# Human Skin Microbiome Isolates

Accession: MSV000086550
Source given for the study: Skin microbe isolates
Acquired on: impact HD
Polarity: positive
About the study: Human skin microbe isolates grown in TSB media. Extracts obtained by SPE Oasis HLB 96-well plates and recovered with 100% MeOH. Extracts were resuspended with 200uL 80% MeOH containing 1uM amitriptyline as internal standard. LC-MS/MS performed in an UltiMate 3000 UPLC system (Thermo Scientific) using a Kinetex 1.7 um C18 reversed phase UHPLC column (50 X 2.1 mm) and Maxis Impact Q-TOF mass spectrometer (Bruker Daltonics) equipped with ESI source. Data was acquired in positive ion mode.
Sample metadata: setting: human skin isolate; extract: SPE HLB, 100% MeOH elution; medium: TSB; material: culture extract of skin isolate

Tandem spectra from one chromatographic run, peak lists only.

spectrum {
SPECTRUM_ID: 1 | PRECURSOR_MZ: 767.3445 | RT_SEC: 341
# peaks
395.1584 (999)  396.1616 (248)  397.1585 (57)  398.1616 (12)  398.2382 (238)  399.2418 (52)  413.1694 (43)
}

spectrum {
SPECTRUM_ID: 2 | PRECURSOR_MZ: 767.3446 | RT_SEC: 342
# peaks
311.2785 (23)  393.1899 (11)  395.1576 (267)  396.1617 (75)  396.2259 (31)  397.1681 (21)  397.2259 (11)  398.1580 (13)
398.2382 (999)  399.2419 (193)  413.1736 (17)  438.3600 (15)  509.4545 (50)  532.3380 (10)  765.5323 (17)
}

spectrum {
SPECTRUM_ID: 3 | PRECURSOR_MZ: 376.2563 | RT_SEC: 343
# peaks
86.0289 (211)  91.0244 (39)  103.0253 (15)  117.0429 (295)  118.0466 (43)  119.0592 (651)  120.0627 (87)  129.0441 (37)
130.0510 (15)  131.0605 (168)  132.0645 (21)  133.0760 (24)  138.0672 (23)  143.0625 (32)  145.0778 (999)  146.0814 (132)
157.0801 (65)  159.0946 (566)  160.0981 (75)  171.0967 (36)  185.1129 (86)  195.0660 (12)  204.1559 (20)  230.1368 (20)
249.1472 (30)  270.1727 (18)  289.1851 (14)  376.2555 (96)
}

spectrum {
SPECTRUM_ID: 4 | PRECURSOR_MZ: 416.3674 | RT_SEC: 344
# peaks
70.0321 (34)  81.0383 (14)  88.0448 (22)  114.0643 (93)  115.0659 (17)  119.0602 (51)  132.0769 (828)  133.0795 (85)
134.0598 (16)  148.9880 (17)  150.0895 (59)  311.2843 (999)  312.2866 (301)  313.2963 (19)  416.3671 (248)
}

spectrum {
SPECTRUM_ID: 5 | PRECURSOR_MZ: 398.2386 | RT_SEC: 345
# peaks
102.0613 (8)  311.2801 (14)  396.1613 (19)  396.2206 (29)  398.2387 (999)
}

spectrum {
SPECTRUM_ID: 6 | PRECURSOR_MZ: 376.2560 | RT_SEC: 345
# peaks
79.0239 (22)  86.0296 (173)  87.0322 (16)  91.0235 (47)  115.0277 (18)  117.0434 (195)  119.0591 (999)  120.0618 (85)
129.0429 (30)  130.0569 (15)  130.9756 (23)  131.0613 (111)  132.0638 (19)  133.0761 (31)  134.0798 (18)  143.0619 (52)
144.0653 (21)  145.0780 (896)  146.0813 (126)  157.0781 (62)  159.0949 (558)  160.0982 (65)  171.0977 (26)  185.1137 (61)
204.1577 (33)  289.1779 (23)  290.1881 (16)  376.2558 (118)
}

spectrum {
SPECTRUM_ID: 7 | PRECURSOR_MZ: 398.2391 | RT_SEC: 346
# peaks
145.0758 (33)  155.0680 (24)  159.0935 (23)  311.2813 (37)  340.3470 (43)  396.1638 (27)  396.2225 (74)  398.2388 (999)
}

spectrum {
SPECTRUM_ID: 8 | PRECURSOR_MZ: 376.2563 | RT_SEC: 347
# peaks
86.0288 (99)  105.0405 (41)  117.0434 (206)  119.0588 (745)  120.0612 (66)  131.0612 (82)  133.0760 (129)  138.9963 (46)
145.0392 (33)  145.0777 (999)  146.0808 (99)  153.0141 (38)  159.0950 (422)  160.0989 (32)  173.1112 (41)  181.0504 (49)
187.1287 (38)  190.1023 (45)  195.0650 (125)  202.1049 (35)  204.1574 (111)  211.0604 (40)  230.1377 (47)  245.0480 (209)
301.1135 (141)  302.1160 (37)  374.2957 (66)  376.2588 (114)
}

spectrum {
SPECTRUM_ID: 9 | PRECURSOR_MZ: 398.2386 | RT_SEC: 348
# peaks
107.0580 (30)  110.0324 (21)  119.0608 (33)  131.0602 (20)  153.0313 (24)  159.0943 (73)  183.0999 (26)  311.2837 (56)
396.1847 (31)  396.2180 (23)  398.2390 (999)
}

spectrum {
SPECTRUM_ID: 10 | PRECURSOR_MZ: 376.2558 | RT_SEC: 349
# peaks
86.0296 (128)  91.0235 (39)  105.0409 (43)  116.0439 (38)  117.0428 (194)  119.0590 (755)  120.0621 (104)  131.0606 (48)
133.0762 (195)  145.0423 (46)  145.0779 (999)  146.0809 (92)  159.0952 (363)  160.0966 (49)  173.0757 (40)  187.1272 (94)
190.1033 (43)  191.0876 (33)  193.0488 (31)  195.0635 (34)  202.1052 (32)  204.1559 (165)  205.1585 (31)  230.1368 (48)
245.0480 (111)  301.1106 (72)  374.2968 (136)  376.2539 (44)
}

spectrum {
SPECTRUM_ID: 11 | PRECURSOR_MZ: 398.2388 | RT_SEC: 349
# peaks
95.0563 (23)  159.0954 (52)  171.0967 (24)  183.0962 (25)  311.2829 (186)  312.2893 (24)  398.2380 (999)
}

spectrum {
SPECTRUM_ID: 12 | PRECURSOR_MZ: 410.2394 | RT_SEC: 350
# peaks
171.0441 (51)  197.1097 (47)  215.1227 (47)  408.2191 (66)  410.2404 (999)
}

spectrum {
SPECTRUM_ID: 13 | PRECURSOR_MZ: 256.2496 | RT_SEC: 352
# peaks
74.0262 (18)  83.0547 (13)  85.0712 (13)  88.0457 (148)  97.0343 (12)  97.0706 (14)  102.0622 (109)  103.0660 (11)
116.0808 (38)  130.0974 (17)  155.0387 (23)  158.1315 (18)  172.1493 (14)  183.0357 (15)  186.1668 (16)  212.0394 (11)
256.2492 (999)
}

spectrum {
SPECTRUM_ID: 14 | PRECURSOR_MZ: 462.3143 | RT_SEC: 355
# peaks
171.0405 (13)  223.0430 (13)  225.0279 (24)  299.0493 (11)  333.1596 (10)  350.1845 (148)  351.1857 (47)  352.2007 (27)
460.8031 (12)  462.3142 (999)
}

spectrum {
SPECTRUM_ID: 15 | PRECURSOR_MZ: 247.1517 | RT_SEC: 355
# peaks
98.0296 (55)  107.0317 (82)  120.0547 (238)  123.0659 (155)  124.0611 (999)  125.0624 (84)  148.0634 (227)  149.0832 (54)
153.0453 (56)  154.0515 (208)  165.0919 (68)  167.0013 (53)
}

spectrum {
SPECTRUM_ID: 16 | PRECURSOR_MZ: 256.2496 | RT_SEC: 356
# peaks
74.0272 (31)  88.0448 (152)  102.0633 (121)  114.0623 (24)  116.0811 (73)  121.0788 (22)  144.1146 (23)  158.1289 (21)
200.1841 (26)  229.0450 (46)  256.2502 (999)
}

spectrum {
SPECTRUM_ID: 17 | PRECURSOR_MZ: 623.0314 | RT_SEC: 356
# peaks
269.9233 (41)  289.9310 (60)  291.9271 (44)  331.9444 (104)  351.9509 (83)  393.9630 (205)  413.9707 (105)  415.9667 (128)
455.9834 (169)  457.9776 (51)  475.9904 (186)  477.9843 (356)  540.0036 (976)  541.0063 (94)  558.0140 (307)  623.0312 (999)
}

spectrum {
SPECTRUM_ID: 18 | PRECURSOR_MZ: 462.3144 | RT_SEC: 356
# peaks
123.0169 (5)  225.0219 (6)  238.0488 (6)  239.0566 (6)  333.1598 (7)  350.1860 (158)  351.1920 (40)  352.1974 (17)
459.3420 (6)  462.3147 (999)
}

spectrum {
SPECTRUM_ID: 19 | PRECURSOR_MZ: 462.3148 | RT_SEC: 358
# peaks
220.0403 (6)  238.0533 (14)  299.0581 (6)  333.1575 (15)  350.1841 (141)  351.1879 (30)  352.1993 (9)  381.2904 (9)
462.3150 (999)
}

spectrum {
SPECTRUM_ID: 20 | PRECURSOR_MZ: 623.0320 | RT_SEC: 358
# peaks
289.9311 (58)  331.9435 (135)  351.9513 (72)  353.9460 (43)  393.9628 (190)  395.9587 (42)  413.9709 (125)  415.9655 (112)
455.9824 (191)  457.9794 (77)  475.9884 (221)  477.9849 (363)  540.0033 (981)  541.0063 (93)  558.0145 (316)  623.0314 (999)
}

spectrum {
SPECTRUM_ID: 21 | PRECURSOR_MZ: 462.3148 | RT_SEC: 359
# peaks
220.0443 (5)  238.0544 (6)  333.1553 (7)  350.1858 (140)  351.1877 (35)  352.2033 (13)  381.2889 (17)  459.3485 (18)
462.3151 (999)
}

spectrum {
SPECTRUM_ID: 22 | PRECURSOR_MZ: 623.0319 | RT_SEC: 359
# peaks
269.9232 (38)  289.9313 (72)  290.9167 (42)  331.9445 (113)  333.9386 (42)  351.9514 (71)  353.9475 (50)  393.9634 (215)
413.9701 (140)  415.9666 (128)  455.9822 (171)  457.9783 (55)  475.9906 (223)  477.9855 (388)  478.9844 (39)  540.0039 (999)
541.0042 (89)  558.0153 (329)  559.0167 (41)  623.0311 (916)
}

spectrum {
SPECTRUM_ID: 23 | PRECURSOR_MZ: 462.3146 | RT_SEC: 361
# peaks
123.0184 (5)  220.0396 (5)  225.0263 (7)  333.1517 (6)  350.1850 (134)  351.1891 (27)  352.2028 (7)  381.2899 (5)
459.3013 (13)  459.3541 (24)  460.3004 (8)  462.3145 (999)
}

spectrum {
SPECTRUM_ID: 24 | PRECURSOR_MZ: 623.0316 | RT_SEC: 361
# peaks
269.9235 (41)  287.9354 (43)  289.9302 (59)  290.9155 (50)  331.9436 (112)  351.9507 (76)  393.9640 (210)  395.9597 (45)
413.9706 (139)  415.9655 (144)  455.9816 (184)  457.9797 (64)  475.9901 (205)  477.9851 (364)  540.0041 (999)  541.0081 (109)
558.0153 (314)  623.0317 (933)
}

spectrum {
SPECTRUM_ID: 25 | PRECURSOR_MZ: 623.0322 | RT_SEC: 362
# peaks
289.9315 (63)  331.9435 (113)  351.9518 (87)  373.9561 (43)  393.9638 (176)  413.9701 (112)  415.9648 (126)  455.9840 (174)
457.9770 (52)  475.9893 (189)  477.9846 (370)  540.0037 (994)  541.0052 (98)  558.0150 (312)  623.0319 (999)
}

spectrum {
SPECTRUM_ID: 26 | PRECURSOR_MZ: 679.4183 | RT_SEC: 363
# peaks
81.0373 (35)  115.0606 (29)  151.1270 (34)  300.2450 (29)  351.2958 (29)  483.2297 (157)  484.2366 (87)  507.4325 (70)
535.4701 (49)  676.4360 (34)  677.4038 (96)  677.4771 (37)  679.4187 (999)
}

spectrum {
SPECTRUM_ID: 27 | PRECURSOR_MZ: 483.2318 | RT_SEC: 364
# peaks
142.9153 (792)  144.9177 (34)  160.9277 (49)  283.2475 (31)  480.2403 (25)  480.3562 (31)  481.3148 (32)  483.2334 (999)
}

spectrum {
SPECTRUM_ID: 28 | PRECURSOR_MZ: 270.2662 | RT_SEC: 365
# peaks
88.0465 (110)  102.0633 (58)  270.2657 (999)
}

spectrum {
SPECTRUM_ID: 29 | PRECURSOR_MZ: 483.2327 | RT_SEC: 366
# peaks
142.9144 (956)  160.9268 (57)  283.2509 (48)  481.2726 (45)  481.3139 (58)  483.2335 (999)
}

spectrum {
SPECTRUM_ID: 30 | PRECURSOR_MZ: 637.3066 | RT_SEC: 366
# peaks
147.0983 (52)  197.1121 (64)  227.0284 (69)  255.2184 (142)  260.9767 (46)  283.2517 (467)  284.2532 (57)  311.2853 (122)
337.0153 (443)  338.0170 (49)  339.3181 (46)  393.0795 (380)  394.0847 (56)  469.1173 (72)  483.2350 (46)  525.1792 (409)
526.1834 (140)  536.4701 (53)  560.3620 (70)  581.2412 (999)  582.2456 (341)  583.2524 (43)  634.4311 (90)  635.1469 (51)
635.2974 (60)  635.3335 (96)  635.5148 (45)  637.3052 (284)
}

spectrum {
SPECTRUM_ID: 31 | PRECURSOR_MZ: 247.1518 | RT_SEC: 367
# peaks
70.0322 (41)  83.0292 (65)  98.0298 (51)  103.0252 (55)  107.0332 (39)  120.0536 (165)  123.0669 (45)  124.0610 (999)
148.0642 (124)  149.0633 (37)  153.0432 (46)  154.0500 (152)  165.0934 (53)  172.0905 (52)
}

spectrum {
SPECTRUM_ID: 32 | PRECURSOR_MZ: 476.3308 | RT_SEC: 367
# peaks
307.1024 (42)  350.1820 (77)  363.1583 (47)  364.1932 (70)  474.2750 (37)  476.3295 (999)
}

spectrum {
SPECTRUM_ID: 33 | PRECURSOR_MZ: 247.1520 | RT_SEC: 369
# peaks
98.0334 (115)  120.0550 (181)  124.0604 (999)  148.0645 (232)  154.0534 (97)  165.0909 (76)  245.1135 (55)
}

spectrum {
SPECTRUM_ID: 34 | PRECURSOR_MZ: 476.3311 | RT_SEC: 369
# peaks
183.0953 (42)  307.0984 (30)  350.1878 (100)  364.2026 (39)  366.2135 (34)  473.3604 (55)  474.3605 (35)  476.3310 (999)
}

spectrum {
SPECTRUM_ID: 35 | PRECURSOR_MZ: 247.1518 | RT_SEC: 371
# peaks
103.0282 (51)  107.0329 (60)  120.0548 (247)  121.0579 (83)  124.0608 (999)  125.0640 (152)  148.0638 (193)  153.0432 (51)
154.0502 (298)  165.0899 (79)
}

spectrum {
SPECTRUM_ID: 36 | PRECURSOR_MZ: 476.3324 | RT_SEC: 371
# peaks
350.1818 (54)  364.1994 (59)  394.1662 (50)  473.3622 (65)  474.3560 (106)  476.3312 (999)
}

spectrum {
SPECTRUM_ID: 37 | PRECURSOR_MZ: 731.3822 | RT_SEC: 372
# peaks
194.9838 (30)  195.0638 (12)  211.0625 (12)  464.2336 (7)  511.1950 (8)  520.2970 (59)  521.2982 (23)  522.2990 (7)
537.2983 (6)  567.2628 (6)  658.3153 (7)  675.3173 (39)  676.3198 (16)  677.3248 (6)  714.3779 (66)  715.3805 (30)
716.3792 (12)  731.3820 (999)
}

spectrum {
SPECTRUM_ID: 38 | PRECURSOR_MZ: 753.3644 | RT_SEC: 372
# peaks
558.2765 (19)  559.2802 (6)  753.3644 (999)
}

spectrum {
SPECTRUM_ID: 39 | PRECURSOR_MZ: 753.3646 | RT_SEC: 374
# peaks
198.9565 (5)  558.2726 (20)  559.2767 (6)  753.3645 (999)
}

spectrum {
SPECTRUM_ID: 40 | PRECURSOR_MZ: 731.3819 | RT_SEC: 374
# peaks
194.9844 (26)  195.0647 (12)  211.0618 (17)  511.1953 (7)  520.2978 (56)  521.3010 (19)  522.2987 (5)  537.3007 (5)
658.3217 (7)  675.3184 (40)  676.3237 (17)  677.3186 (8)  714.3785 (58)  715.3829 (35)  716.3820 (12)  731.3814 (999)
}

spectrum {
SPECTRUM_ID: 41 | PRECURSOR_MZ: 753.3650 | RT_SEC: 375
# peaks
558.2770 (19)  559.2892 (8)  753.3647 (999)
}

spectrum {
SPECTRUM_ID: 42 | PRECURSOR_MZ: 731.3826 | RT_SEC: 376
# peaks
194.9843 (65)  195.0652 (13)  211.0618 (20)  212.0658 (5)  464.2352 (7)  511.1970 (6)  518.2778 (5)  520.2991 (60)
521.2980 (15)  522.3000 (8)  537.3005 (10)  537.4797 (12)  644.0057 (9)  658.3184 (7)  659.3300 (5)  675.3164 (42)
676.3240 (15)  714.3766 (61)  715.3765 (34)  716.3817 (17)  731.3826 (999)
}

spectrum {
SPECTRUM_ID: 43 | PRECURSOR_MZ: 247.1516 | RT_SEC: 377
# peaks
98.0295 (77)  103.0252 (43)  107.0328 (62)  120.0546 (190)  124.0612 (999)  125.0623 (51)  137.0472 (42)  148.0639 (240)
153.0427 (56)  154.0521 (83)  165.0905 (100)  217.1180 (39)
}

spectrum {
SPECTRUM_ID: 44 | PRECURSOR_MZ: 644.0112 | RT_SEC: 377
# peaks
255.2182 (101)  283.2510 (304)  284.2548 (81)  311.2855 (61)  312.2870 (16)  556.3575 (30)  557.3494 (25)  640.3985 (25)
640.5844 (63)  641.4079 (999)  641.5897 (33)  641.9347 (77)  642.4095 (577)  644.0109 (43)
}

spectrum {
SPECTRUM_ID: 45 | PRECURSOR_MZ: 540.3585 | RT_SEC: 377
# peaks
171.0407 (26)  177.0966 (20)  183.1276 (20)  256.2491 (64)  284.2818 (75)  284.9974 (21)  299.0490 (17)  311.2827 (99)
341.2626 (18)  355.0617 (23)  428.2276 (34)  537.2974 (38)  537.4540 (30)  537.4855 (70)  538.2537 (23)  538.3032 (43)
538.3474 (199)  538.4946 (31)  540.3570 (999)
}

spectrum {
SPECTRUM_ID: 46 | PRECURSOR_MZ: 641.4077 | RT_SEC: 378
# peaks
255.2150 (100)  283.2494 (338)  284.2537 (81)  311.2830 (99)  312.2836 (16)  556.3584 (19)  638.3824 (19)  638.5718 (16)
639.3916 (182)  641.4094 (999)
}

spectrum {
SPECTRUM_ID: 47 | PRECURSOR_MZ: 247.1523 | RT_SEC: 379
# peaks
91.0242 (39)  98.0304 (91)  103.0264 (49)  107.0346 (88)  120.0540 (348)  121.0610 (62)  124.0612 (999)  125.0671 (55)
148.0639 (100)  154.0511 (226)  155.0531 (37)  165.0907 (90)  189.0918 (37)  245.1135 (41)
}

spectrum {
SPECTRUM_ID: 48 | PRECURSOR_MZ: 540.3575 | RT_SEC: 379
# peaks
89.0278 (23)  109.0754 (20)  133.0631 (19)  171.0432 (21)  256.2502 (60)  282.2671 (26)  283.2501 (43)  284.2809 (59)
311.2818 (61)  312.2936 (21)  355.0569 (21)  537.2737 (23)  537.3347 (33)  537.4210 (30)  537.4965 (52)  538.3470 (153)
538.4891 (63)  540.3568 (999)
}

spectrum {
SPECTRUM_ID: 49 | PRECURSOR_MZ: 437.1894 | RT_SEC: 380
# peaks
70.0321 (39)  109.0719 (39)  163.0477 (40)  183.1291 (44)  211.1281 (67)  229.1393 (133)  323.1384 (47)  326.1971 (43)
435.2229 (40)  435.3049 (143)  437.1883 (999)
}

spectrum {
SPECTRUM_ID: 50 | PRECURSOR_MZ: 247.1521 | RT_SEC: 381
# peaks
70.0322 (52)  83.0285 (52)  98.0290 (50)  103.0264 (68)  107.0311 (70)  120.0542 (191)  124.0618 (999)  125.0666 (148)
148.0633 (277)  153.0424 (76)  154.0506 (184)  165.0943 (153)  172.0939 (55)
}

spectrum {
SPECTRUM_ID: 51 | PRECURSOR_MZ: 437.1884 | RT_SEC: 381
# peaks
70.0320 (54)  105.0427 (45)  123.0908 (50)  183.1302 (67)  229.1380 (101)  326.2075 (52)  349.2594 (47)  435.2586 (54)
435.3046 (266)  437.1866 (999)
}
